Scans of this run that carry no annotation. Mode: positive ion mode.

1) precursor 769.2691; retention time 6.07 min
productMz: [105.0347,109.0652,163.0744,179.0018,197.0112,219.0609,243.0974,306.9528,317.1761,365.1372,427.1052,428.1111,429.1103,445.1188]
rel_int: [0.16,0.09,0.14,0.14,0.16,0.10,0.09,0.10,0.09,0.28,1.00,0.41,0.14,0.43]

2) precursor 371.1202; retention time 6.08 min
productMz: [105.0325,106.0351,126.9769,139.1145,163.0751,164.0819,164.9962,242.1994,309.0959,326.1078,353.2661,368.1405,369.1222,371.1174]
rel_int: [0.36,0.10,0.09,0.10,1.00,0.16,0.10,0.11,0.19,0.10,0.14,0.10,0.10,0.51]

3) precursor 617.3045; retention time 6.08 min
productMz: [111.0361,134.0928,137.0907,163.0763,182.1205,300.3532,341.1813,368.1493,371.1116,402.6831,421.1871,443.1735,445.7345,448.2144]
rel_int: [0.82,0.71,0.71,0.86,0.71,0.82,0.71,0.71,1.00,0.71,0.79,0.82,0.71,0.79]

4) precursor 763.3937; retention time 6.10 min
productMz: [146.9812,321.1473,365.1352,366.1387,421.2318,422.2365]
rel_int: [0.06,0.04,0.18,0.06,1.00,0.17]

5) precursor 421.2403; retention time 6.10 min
productMz: [152.9857,214.0815,239.1585,298.2966,305.2105,321.1481,338.0526,343.8492,365.1295]
rel_int: [0.64,0.64,0.70,0.76,0.73,1.00,0.61,0.61,0.82]

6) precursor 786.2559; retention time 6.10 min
productMz: [105.0319,160.9962,161.9992,163.0788,164.0769,215.0204,340.0706,442.0906,443.0727,444.0966,445.0982,462.1049,463.1090,786.2541]
rel_int: [0.30,0.11,0.11,0.21,0.18,0.13,0.17,0.11,0.15,0.76,0.32,1.00,0.22,0.16]

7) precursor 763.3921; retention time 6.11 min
productMz: [365.1362,421.2334,422.2362]
rel_int: [0.11,1.00,0.19]

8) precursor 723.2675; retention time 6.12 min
productMz: [365.1352,366.1417,381.1106,382.1133,383.1060]
rel_int: [0.09,0.06,1.00,0.26,0.12]

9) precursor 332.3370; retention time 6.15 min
productMz: [91.0543,105.0342,135.1170,149.0601,150.0636,153.1259,180.9983,195.1769,240.2655,269.2851,291.2039,312.2389,313.2444]
rel_int: [0.23,0.23,0.14,1.00,0.18,0.14,0.13,0.13,0.10,0.13,0.13,0.13,0.13]

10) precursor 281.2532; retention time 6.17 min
productMz: [105.0705,109.1009,111.1167,123.1132,142.0916,149.0231,149.0945,151.1482,161.1364,163.1468,193.1621,207.1713,245.2268,263.2335]
rel_int: [0.70,0.50,0.74,1.00,0.44,0.46,0.59,0.44,0.52,0.81,0.70,0.65,0.61,0.91]

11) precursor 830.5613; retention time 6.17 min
productMz: [133.0879,175.1300,177.1089,227.2017,227.2460,228.2027,265.1331,399.1844,407.3167,617.4054,635.3344,813.5243,814.5214,827.4620]
rel_int: [0.05,0.06,0.06,1.00,0.05,0.13,0.05,0.06,0.06,0.05,0.05,0.18,0.09,0.06]

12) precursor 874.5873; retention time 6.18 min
productMz: [132.0792,155.0731,158.9895,227.1998,228.2053,278.1858,314.8934,366.1307,404.9328,499.3070,660.3396,791.4791,857.5469,858.5500]
rel_int: [0.07,0.11,0.06,1.00,0.24,0.06,0.05,0.05,0.06,0.05,0.06,0.07,0.16,0.06]

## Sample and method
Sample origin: Homo sapiens
MS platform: maXis
Study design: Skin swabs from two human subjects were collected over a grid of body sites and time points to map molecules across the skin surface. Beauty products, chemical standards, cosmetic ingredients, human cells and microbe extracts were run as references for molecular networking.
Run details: material: skin swab
Dataset: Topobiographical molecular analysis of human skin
